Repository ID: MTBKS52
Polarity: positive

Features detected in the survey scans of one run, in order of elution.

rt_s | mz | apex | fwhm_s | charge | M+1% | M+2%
902 | 223.995 | 3.7e1 | 6 | - | - | -
902 | 524.520 | 3.1e1 | 5 | - | - | -
902 | 117.959 | 1.7e1 | 2 | - | - | -
902 | 103.959 | 1.1e1 | 11 | - | - | -
902 | 511.502 | 1.1e1 | 5 | - | - | -
902 | 541.214 | 4.6e1 | 8 | - | - | -
902 | 508.501 | 3.4e1 | 3 | - | - | -
902 | 578.573 | 2.8e1 | 4 | - | - | -
902 | 604.588 | 2.7e1 | 8 | - | - | -
902 | 146.983 | 2.1e1 | 6 | - | - | -
902 | 183.966 | 1.4e1 | 4 | - | - | -
902 | 215.900 | 1.1e1 | 4 | - | - | -
902 | 456.457 | 7.2e0 | 5 | - | - | -
903 | 284.916 | 4.5e1 | 14 | - | - | -
903 | 564.547 | 2.8e1 | 6 | - | - | -
903 | 448.265 | 1.8e1 | 3 | - | - | -
903 | 467.284 | 1.6e1 | 9 | - | - | -
903 | 577.566 | 1.6e1 | 5 | - | - | -
903 | 620.614 | 3.1e1 | 5 | - | - | -
903 | 482.480 | 2.4e1 | 7 | - | - | -
903 | 535.512 | 2.2e1 | 15 | - | - | -
903 | 556.557 | 1.6e1 | 3 | - | - | -
903 | 285.914 | 1.0e1 | 6 | - | - | -
903 | 483.276 | 8.1e0 | 6 | - | - | -
903 | 343.820 | 6.1e0 | 6 | - | - | -
904 | 676.666 | 2.3e1 | 5 | - | - | -
904 | 579.570 | 2.1e1 | 3 | - | - | -
904 | 185.993 | 1.4e1 | 3 | - | - | -
904 | 500.521 | 1.0e1 | 5 | - | - | -
904 | 301.153 | 9.1e0 | 7 | - | - | -
904 | 534.500 | 3.2e1 | 10 | - | - | -
904 | 101.968 | 1.9e1 | 4 | - | - | -
904 | 600.525 | 1.1e1 | 5 | - | - | -
905 | 580.581 | 3.8e1 | 5 | - | - | -
905 | 141.959 | 3.7e1 | 5 | - | - | -
905 | 165.994 | 3.2e1 | 12 | - | - | -
905 | 662.658 | 2.3e1 | 4 | - | - | -
905 | 591.563 | 2.1e1 | 4 | - | - | -
905 | 542.571 | 1.1e1 | 5 | - | - | -
905 | 145.961 | 4.9e1 | 5 | - | - | -
905 | 554.577 | 2.6e1 | 5 | - | - | -
905 | 539.543 | 2.0e1 | 5 | - | - | -
905 | 504.460 | 1.2e1 | 9 | - | - | -
905 | 224.992 | 1.0e1 | 7 | - | - | -
905 | 113.092 | 7.1e0 | 4 | - | - | -
905 | 126.963 | 6.1e0 | 3 | - | - | -
906 | 540.545 | 2.5e1 | 5 | - | - | -
906 | 485.289 | 2.2e1 | 4 | - | - | -
906 | 660.640 | 2.1e1 | 5 | - | - | -
906 | 113.965 | 1.7e1 | 6 | - | - | -
906 | 578.197 | 1.0e1 | 4 | - | - | -
906 | 112.084 | 1.0e1 | 2 | - | - | -
906 | 142.990 | 3.2e1 | 7 | - | - | -
906 | 636.648 | 3.0e1 | 19 | - | - | -
906 | 256.923 | 2.6e1 | 7 | - | - | -
906 | 551.539 | 1.9e1 | 7 | - | - | -
906 | 270.099 | 1.8e1 | 6 | - | - | -
906 | 541.569 | 1.3e1 | 4 | - | - | -
906 | 527.558 | 1.2e1 | 5 | - | - | -
906 | 149.026 | 8.1e0 | 9 | - | - | -
907 | 101.510 | 4.6e1 | 31 | - | - | -
907 | 511.515 | 1.6e1 | 6 | - | - | -
907 | 619.583 | 1.3e1 | 4 | - | - | -
907 | 562.547 | 3.7e1 | 9 | - | - | -
907 | 453.791 | 2.9e1 | 5 | - | - | -
907 | 636.633 | 2.5e1 | 5 | - | - | -
907 | 572.526 | 1.6e1 | 3 | - | - | -
907 | 554.431 | 1.2e1 | 6 | - | - | -
908 | 554.563 | 3.1e1 | 6 | - | - | -
908 | 618.595 | 2.8e1 | 6 | - | - | -
908 | 113.969 | 2.2e1 | 17 | - | - | -
908 | 694.695 | 2.0e1 | 7 | - | - | -
908 | 621.616 | 2.0e1 | 6 | - | - | -
908 | 102.092 | 1.9e1 | 3 | - | - | -
908 | 102.509 | 1.4e1 | 8 | - | - | -
908 | 539.202 | 3.8e1 | 8 | - | - | -
908 | 553.558 | 2.2e1 | 6 | - | - | -
908 | 302.901 | 1.4e1 | 4 | - | - | -
909 | 562.535 | 3.7e1 | 7 | - | - | -
909 | 594.611 | 3.5e1 | 8 | - | - | -
909 | 480.452 | 1.9e1 | 5 | - | - | -
909 | 671.629 | 1.1e1 | 5 | - | - | -
909 | 113.525 | 1.5e1 | 3 | - | - | -
909 | 109.519 | 1.1e1 | 5 | - | - | -
909 | 730.721 | 1.0e1 | 3 | - | - | -
910 | 568.579 | 3.2e1 | 9 | - | - | -
910 | 510.500 | 2.9e1 | 3 | - | - | -
910 | 658.628 | 2.8e1 | 7 | - | - | -
910 | 567.566 | 2.1e1 | 6 | - | - | -
910 | 142.994 | 4.0e1 | 9 | - | - | -
910 | 540.559 | 3.4e1 | 7 | - | - | -
910 | 138.982 | 3.4e1 | 9 | - | - | -
910 | 146.979 | 2.6e1 | 7 | - | - | -
910 | 526.539 | 2.4e1 | 10 | - | - | -
911 | 101.011 | 4.4e1 | 37 | - | - | -
911 | 576.552 | 3.2e1 | 11 | - | - | -
911 | 566.563 | 3.1e1 | 7 | - | - | -
911 | 543.211 | 1.3e1 | 3 | - | - | -
911 | 542.222 | 1.1e1 | 9 | - | - | -
911 | 691.673 | 8.1e0 | 5 | - | - | -
